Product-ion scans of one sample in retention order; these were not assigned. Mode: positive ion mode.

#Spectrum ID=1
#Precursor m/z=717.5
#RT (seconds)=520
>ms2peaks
226.9:15 243.9:14 248.9:14 290.1:13 314.8:12 357.2:15 378.9:13 430.9:16
434.0:12 448.2:13 448.5:13 466.3:12 471.8:14 475.5:15 483.8:15 491.5:12
500.1:13 516.9:11 559.3:17 560.3:18 597.1:12 610.4:16 614.3:14 629.1:11
635.4:11 646.5:12 647.8:12 648.4:16 654.6:12 661.7:19 682.5:12 694.0:11
708.5:13 714.4:12 717.3:12 717.5:999
//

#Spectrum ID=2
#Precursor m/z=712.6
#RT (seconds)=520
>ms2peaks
59.4:221 85.9:343 185.2:521 186.2:306 216.9:313 226.9:545 252.2:245 254.1:257
301.2:429 304.9:276 317.2:227 437.2:490 444.9:233 445.2:313 450.8:221 505.2:325
580.1:282 590.8:264 620.8:227 647.4:227 655.1:251 658.8:233 670.1:245 710.5:239
712.5:999
//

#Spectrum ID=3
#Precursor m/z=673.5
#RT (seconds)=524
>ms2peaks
138.6:35 159.0:32 165.9:28 185.2:51 201.9:31 220.9:34 227.0:81 246.9:30
278.2:28 398.9:28 402.9:39 404.9:31 446.9:30 494.1:39 501.5:28 505.2:44
515.3:39 526.3:32 527.8:30 534.9:33 543.8:28 573.2:28 642.2:29 670.4:19
671.0:34 671.4:34 673.3:26 673.5:999 673.6:33
//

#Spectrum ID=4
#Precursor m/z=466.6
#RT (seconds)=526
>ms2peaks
107.1:60 242.3:60 288.9:50 357.1:53 368.1:57 382.2:57 407.8:48 447.8:72
463.2:60 464.2:71 464.5:55 466.3:166 466.5:999
//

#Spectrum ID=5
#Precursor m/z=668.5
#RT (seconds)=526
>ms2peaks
185.2:999 216.9:254 258.8:236 262.9:248 265.0:219 298.9:260 299.2:213 331.9:236
382.9:225 534.8:284 536.8:349 551.7:225 603.8:272 607.7:219 614.9:343 630.7:325
668.5:561
//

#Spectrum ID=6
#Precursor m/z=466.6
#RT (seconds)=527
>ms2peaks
117.9:87 169.6:68 180.1:60 242.3:61 248.9:65 254.6:53 292.3:54 318.9:58
333.9:58 344.3:57 379.2:54 386.2:50 407.3:64 421.3:51 464.3:50 466.3:110
466.5:999 466.8:64
//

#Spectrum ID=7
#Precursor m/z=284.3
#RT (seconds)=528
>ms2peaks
88.9:11 98.0:11 102.1:23 111.1:9 116.1:20 118.1:10 119.9:8 120.8:11
122.3:13 122.9:12 126.0:9 128.5:12 148.0:10 158.5:13 159.2:13 164.6:11
168.1:11 172.0:11 175.1:13 193.0:9 210.8:15 214.2:13 223.0:13 238.9:9
242.2:11 247.2:12 249.4:10 256.3:10 268.3:10 279.6:12 282.1:12 282.3:10
284.3:13 284.3:999
//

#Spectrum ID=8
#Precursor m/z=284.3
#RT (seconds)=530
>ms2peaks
53.7:24 73.5:25 84.5:25 95.1:19 101.2:27 133.3:33 133.4:20 137.1:17
141.1:18 148.1:21 159.9:18 161.1:19 189.6:18 191.2:19 211.2:18 214.2:22
218.1:24 224.2:17 226.1:17 233.6:22 241.4:19 242.3:34 247.2:18 248.2:18
258.7:18 265.2:18 267.5:25 268.3:23 271.4:18 274.4:21 276.8:18 282.3:22
284.1:22 284.3:999
//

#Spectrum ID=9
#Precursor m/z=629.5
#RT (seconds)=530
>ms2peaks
194.2:51 220.9:66 227.0:57 271.3:46 276.2:68 347.2:53 362.9:72 366.0:53
424.9:47 471.3:49 471.3:44 492.9:28 566.9:73 617.8:57 627.4:36 627.6:46
629.4:999
//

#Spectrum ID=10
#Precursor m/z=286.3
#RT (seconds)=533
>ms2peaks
68.2:31 99.8:27 101.5:28 102.1:32 105.5:33 117.6:32 127.5:31 130.0:27
135.1:43 144.1:35 146.7:46 148.6:36 161.3:26 165.1:38 215.0:27 220.9:50
244.2:30 244.9:38 251.2:26 252.4:31 261.8:26 265.7:38 268.3:48 284.2:28
284.2:32 284.3:390 286.3:36 286.3:999
//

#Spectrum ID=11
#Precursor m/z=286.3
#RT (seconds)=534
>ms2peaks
73.2:25 78.9:24 92.1:24 102.1:27 148.0:21 155.6:27 156.1:24 163.1:50
179.2:23 179.8:21 196.4:22 201.2:22 217.1:26 220.5:35 221.9:23 232.0:23
244.3:24 253.1:24 256.3:23 267.3:23 268.3:65 269.3:21 284.1:25 284.3:260
284.7:30 286.2:20 286.3:999
//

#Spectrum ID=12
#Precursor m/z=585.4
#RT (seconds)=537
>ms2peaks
166.9:44 292.9:65 311.9:44 313.2:47 362.9:54 379.9:54 382.3:46 391.1:46
400.9:61 427.3:39 443.1:47 444.1:66 487.2:55 522.2:51 582.4:55 583.4:47
583.9:60 585.4:999
//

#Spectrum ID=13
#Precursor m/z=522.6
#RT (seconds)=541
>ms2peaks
185.1:79 202.0:59 242.3:70 252.9:72 288.9:76 333.8:61 344.2:61 382.3:55
388.8:53 446.5:56 456.8:64 474.3:62 481.5:78 500.2:69 515.8:79 520.6:52
522.6:999
//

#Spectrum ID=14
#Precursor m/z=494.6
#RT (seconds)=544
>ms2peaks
140.1:51 220.9:44 227.0:51 236.1:61 242.3:46 243.3:49 288.9:116 292.9:58
310.9:43 381.3:131 383.3:54 389.2:52 424.3:47 453.1:43 482.4:46 491.3:41
491.5:44 492.6:47 494.3:43 494.6:999 494.8:69
//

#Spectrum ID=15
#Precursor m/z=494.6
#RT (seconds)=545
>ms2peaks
53.3:36 89.2:37 184.9:37 201.1:40 214.2:42 226.9:42 233.1:38 242.3:73
288.9:147 291.2:42 301.2:38 313.3:50 321.7:49 322.2:42 351.1:40 356.9:48
362.9:55 367.0:44 367.5:38 381.3:31 381.7:34 382.3:41 385.2:38 400.8:45
451.4:43 453.8:39 456.1:43 459.8:44 491.3:40 491.4:40 492.5:44 492.6:71
494.3:54 494.4:38 494.6:999
//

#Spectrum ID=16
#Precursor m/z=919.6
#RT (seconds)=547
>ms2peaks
81.2:166 117.6:174 159.0:143 227.0:602 236.9:163 242.9:170 244.9:234 271.0:151
362.9:278 376.9:155 412.1:139 414.9:210 517.3:151 566.0:186 567.0:174 589.8:151
645.2:151 667.9:151 678.0:190 753.0:194 754.8:155 785.8:151 789.3:170 790.0:194
799.4:147 919.3:139 919.6:999 919.7:170
//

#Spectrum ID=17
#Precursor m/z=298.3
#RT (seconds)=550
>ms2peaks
141.6:58 152.9:46 160.1:41 191.7:42 238.9:43 256.3:999 257.3:148 298.3:174
//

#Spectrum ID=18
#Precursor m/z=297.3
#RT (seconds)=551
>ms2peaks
105.8:41 118.0:47 159.0:61 161.5:44 224.3:50 256.3:999 257.3:305 258.3:62
//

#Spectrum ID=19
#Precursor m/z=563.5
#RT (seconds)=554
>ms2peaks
111.0:56 159.0:82 184.9:46 198.1:37 220.9:37 227.0:153 258.2:49 288.9:39
295.0:74 340.9:52 358.7:41 362.9:211 381.2:47 424.9:37 425.1:46 430.9:49
431.9:42 437.5:38 463.4:53 466.5:46 493.2:39 493.3:55 532.9:39 539.0:55
554.9:47 560.4:68 561.4:50 561.4:48 563.4:65 563.5:999 563.6:86
//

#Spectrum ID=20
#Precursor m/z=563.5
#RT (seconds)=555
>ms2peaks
93.9:32 154.7:27 159.0:26 159.0:30 216.9:24 226.9:74 227.0:36 235.1:29
269.1:32 288.9:60 294.9:25 314.9:29 338.3:32 342.1:27 350.9:27 362.9:68
402.9:26 424.9:28 425.9:39 430.9:32 434.8:27 437.0:36 464.9:40 478.8:29
532.4:32 538.3:29 548.2:24 560.1:26 560.6:27 561.2:17 561.3:25 561.4:16
563.4:27 563.5:999
//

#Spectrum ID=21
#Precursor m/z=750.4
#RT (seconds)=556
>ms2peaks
81.6:94 203.1:85 227.0:63 320.9:85 330.9:83 385.2:63 391.2:89 468.3:94
479.1:96 481.9:76 504.8:96 521.9:83 551.9:78 576.5:104 654.3:74 661.6:96
686.5:98 686.8:76 693.3:109 693.4:91 694.4:109 700.1:94 708.2:96 709.4:999
710.4:281 710.5:118 710.7:81 711.4:263 712.4:126 712.6:78 713.4:61 746.8:109
750.4:52
//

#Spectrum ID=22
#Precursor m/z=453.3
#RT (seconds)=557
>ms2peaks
154.1:74 334.3:63 354.2:61 368.2:66 371.2:105 401.2:49 451.3:50 453.3:123
453.3:999
//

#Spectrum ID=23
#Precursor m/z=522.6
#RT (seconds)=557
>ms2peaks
184.9:76 198.1:72 218.9:71 252.9:49 252.9:92 270.3:74 271.3:72 293.5:83
318.9:63 320.9:76 388.0:71 413.2:67 421.1:74 453.3:74 457.9:76 459.2:89
479.3:96 479.3:71 488.8:100 507.5:81 515.3:78 519.2:80 520.3:90 520.4:69
520.6:96 522.6:999
//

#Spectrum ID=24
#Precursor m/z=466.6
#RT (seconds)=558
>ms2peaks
141.9:31 190.9:38 213.1:30 214.2:35 221.0:30 242.3:39 247.0:39 277.3:40
285.8:32 366.8:37 401.1:30 407.0:34 418.5:48 429.8:34 450.5:32 456.9:31
458.9:31 463.2:31 463.3:34 464.3:42 466.3:38 466.5:999
//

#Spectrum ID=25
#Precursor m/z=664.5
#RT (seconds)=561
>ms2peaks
115.1:67 119.0:77 124.1:75 193.0:70 226.9:102 235.1:67 265.9:59 306.2:72
309.3:74 336.2:87 377.2:74 381.3:59 382.8:60 385.2:84 430.9:65 456.8:80
464.1:65 498.9:60 573.8:65 599.9:62 600.7:65 609.1:72 661.4:50 661.5:55
662.0:54 662.5:116 663.0:62 664.4:999
//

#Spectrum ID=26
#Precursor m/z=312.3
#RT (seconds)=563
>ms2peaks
158.9:62 159.0:62 161.0:72 170.9:59 178.1:62 195.3:74 203.1:68 217.6:62
226.9:71 235.1:71 271.9:57 272.7:59 308.0:54 310.1:72 310.3:46 312.3:55
312.3:999
//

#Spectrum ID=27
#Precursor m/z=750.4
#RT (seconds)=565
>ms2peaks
54.7:76 218.9:104 226.9:246 306.3:85 388.8:76 389.3:76 416.1:112 417.9:104
466.5:89 521.0:74 545.2:76 554.9:85 580.1:81 623.8:81 631.4:66 642.6:87
659.4:81 676.9:98 695.4:55 709.4:999 710.4:454 710.8:76 711.4:779 712.4:229
713.4:66 714.4:76 728.9:76 747.5:197 748.5:78 750.5:78
//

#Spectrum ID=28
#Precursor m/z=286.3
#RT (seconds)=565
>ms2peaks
64.5:45 65.9:43 97.1:36 111.0:31 122.1:36 127.6:36 190.3:47 193.6:31
204.1:36 211.2:42 218.9:37 220.9:38 236.2:36 238.9:40 244.9:36 245.2:33
249.2:49 249.9:34 268.3:32 279.1:50 284.3:103 284.3:72 286.1:42 286.3:31
286.3:999
//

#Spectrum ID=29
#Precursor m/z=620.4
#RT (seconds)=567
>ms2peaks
131.1:56 133.1:62 169.1:57 221.1:63 226.9:161 228.0:70 242.9:60 271.0:76
276.2:59 287.9:83 288.9:109 341.3:63 377.2:59 386.4:76 400.5:63 424.9:55
482.9:63 553.8:50 585.4:65 592.4:52 598.4:53 609.9:65 617.4:112 617.9:171
618.4:65 618.5:55 618.6:66 618.9:172 620.4:999 620.6:57 620.7:60
//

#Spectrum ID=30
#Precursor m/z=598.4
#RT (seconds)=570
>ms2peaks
177.1:82 214.2:63 214.7:56 227.0:103 232.1:53 237.1:69 242.9:53 270.9:56
288.9:57 294.9:54 325.0:57 349.3:56 377.2:67 402.0:67 431.9:60 452.8:92
469.9:63 487.1:82 516.9:54 552.7:70 554.3:57 555.8:54 558.6:53 562.3:52
562.4:70 567.3:80 587.9:67 588.4:50 595.4:107 595.9:139 596.4:46 596.4:60
596.6:76 596.9:63 598.4:999 598.6:77
//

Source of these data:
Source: Cyanobacteria
Instrument: maXis
Preparation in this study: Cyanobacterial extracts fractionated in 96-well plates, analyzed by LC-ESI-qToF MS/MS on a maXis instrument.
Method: LC-ESI-qToF MS/MS, maXis
Data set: Cyanobacteria
